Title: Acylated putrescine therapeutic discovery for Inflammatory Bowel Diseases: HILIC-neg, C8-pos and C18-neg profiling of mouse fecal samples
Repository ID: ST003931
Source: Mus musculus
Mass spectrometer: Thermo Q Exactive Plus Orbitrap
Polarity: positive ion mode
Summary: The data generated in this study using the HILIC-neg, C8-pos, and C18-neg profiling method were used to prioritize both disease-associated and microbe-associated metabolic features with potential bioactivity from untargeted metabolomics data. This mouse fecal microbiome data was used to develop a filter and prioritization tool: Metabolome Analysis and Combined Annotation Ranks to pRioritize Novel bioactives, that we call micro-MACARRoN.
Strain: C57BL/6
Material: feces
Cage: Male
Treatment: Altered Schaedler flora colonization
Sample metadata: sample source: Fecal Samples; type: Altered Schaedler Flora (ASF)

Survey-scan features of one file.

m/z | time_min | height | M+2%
507.271 | 4.76 | 6.5e6 | 6
528.312 | 4.76 | 2.6e6 | 6
337.200 | 4.76 | 1.7e6 | 3
351.250 | 4.77 | 2.0e6 | -
358.367 | 4.79 | 1.1e7 | 3
236.071 | 4.84 | 7.8e6 | -
374.302 | 4.86 | 1.7e6 | -
352.320 | 4.87 | 3.4e6 | 3
496.339 | 4.87 | 6.1e7 | 5
324.289 | 4.87 | 1.3e7 | 2
518.321 | 4.87 | 6.3e6 | 3
346.271 | 4.87 | 5.7e6 | 3
454.292 | 4.88 | 3.0e6 | 4
339.250 | 4.95 | 4.2e6 | 2
420.331 | 4.95 | 4.1e6 | 5
299.257 | 4.95 | 2.2e6 | -
317.268 | 4.96 | 3.8e6 | 3
377.266 | 4.97 | 1.1e8 | 3
355.284 | 4.97 | 7.3e7 | 3
372.310 | 4.97 | 3.1e7 | 3
263.236 | 4.97 | 2.5e7 | 2
337.273 | 4.97 | 2.3e7 | 3
245.226 | 4.97 | 6.7e6 | -
386.326 | 4.97 | 6.1e6 | 4
398.306 | 4.97 | 3.5e6 | 3
739.528 | 4.97 | 3.2e6 | 15
336.325 | 4.97 | 2.7e6 | -
734.573 | 4.97 | 1.7e6 | 13
412.322 | 4.97 | 1.9e6 | -
393.239 | 4.98 | 3.6e6 | 8
438.378 | 5.00 | 1.6e6 | -
394.352 | 5.00 | 1.3e6 | -
300.289 | 5.03 | 2.3e6 | 3
522.355 | 5.05 | 2.0e7 | 5
544.337 | 5.05 | 1.9e6 | 6
296.258 | 5.06 | 8.6e6 | 2
301.213 | 5.06 | 2.8e6 | -
323.195 | 5.06 | 1.3e6 | -
317.178 | 5.07 | 1.3e6 | 5
256.263 | 5.08 | 4.4e7 | 1
278.245 | 5.08 | 5.9e6 | -
236.071 | 5.09 | 6.2e6 | -
566.348 | 5.14 | 3.6e6 | 5
471.344 | 5.15 | 3.0e6 | 6
510.355 | 5.16 | 5.9e7 | 5
532.336 | 5.16 | 4.9e6 | 5
379.261 | 5.17 | 1.3e6 | -
651.464 | 5.17 | 1.3e6 | -
480.344 | 5.18 | 3.5e6 | -
727.599 | 5.19 | 1.8e6 | -
374.306 | 5.20 | 7.9e6 | -
388.322 | 5.20 | 4.1e6 | -
363.329 | 5.20 | 1.9e6 | -
438.297 | 5.21 | 5.3e6 | -
688.578 | 5.21 | 4.5e6 | -
387.325 | 5.21 | 1.2e6 | -
686.573 | 5.21 | 3.8e7 | -
685.576 | 5.21 | 9.3e6 | -
651.534 | 5.21 | 1.4e6 | -
712.512 | 5.21 | 1.4e6 | -
357.279 | 5.21 | 1.2e6 | -
369.239 | 5.22 | 7.1e6 | -
439.300 | 5.22 | 1.6e6 | -
687.576 | 5.22 | 1.6e7 | -
685.548 | 5.22 | 1.3e7 | -
326.305 | 5.22 | 5.3e6 | -
713.509 | 5.22 | 5.0e6 | -
759.527 | 5.22 | 1.2e6 | -
1037.770 | 5.24 | 1.6e6 | -
331.284 | 5.24 | 2.3e9 | 2
313.273 | 5.24 | 1.1e9 | 2
348.310 | 5.24 | 7.0e8 | 3
353.265 | 5.24 | 3.2e8 | 2
683.542 | 5.24 | 1.3e8 | -
239.236 | 5.24 | 8.1e7 | 1
257.247 | 5.24 | 3.2e7 | -
691.528 | 5.24 | 2.4e7 | 10
221.226 | 5.24 | 9.9e6 | -
271.262 | 5.24 | 9.4e6 | -
515.395 | 5.24 | 9.2e6 | -
680.533 | 5.24 | 6.9e6 | -
654.331 | 5.24 | 3.0e6 | -
762.502 | 5.24 | 1.4e6 | -
690.531 | 5.25 | 7.9e6 | -
526.313 | 5.25 | 3.6e6 | -
370.243 | 5.26 | 1.4e6 | -
745.512 | 5.27 | 4.5e6 | -
362.325 | 5.29 | 8.7e6 | -
373.310 | 5.29 | 2.1e6 | -
415.236 | 5.30 | 2.6e6 | -
421.253 | 5.30 | 1.4e6 | -
388.322 | 5.31 | 4.0e6 | -
566.348 | 5.32 | 1.3e6 | -
712.589 | 5.33 | 7.8e6 | 11
247.242 | 5.33 | 2.4e6 | -
711.592 | 5.33 | 1.8e6 | -
339.289 | 5.33 | 3.2e7 | 3
265.252 | 5.33 | 1.4e7 | 2
709.558 | 5.33 | 1.2e7 | 11
738.605 | 5.33 | 1.3e6 | -
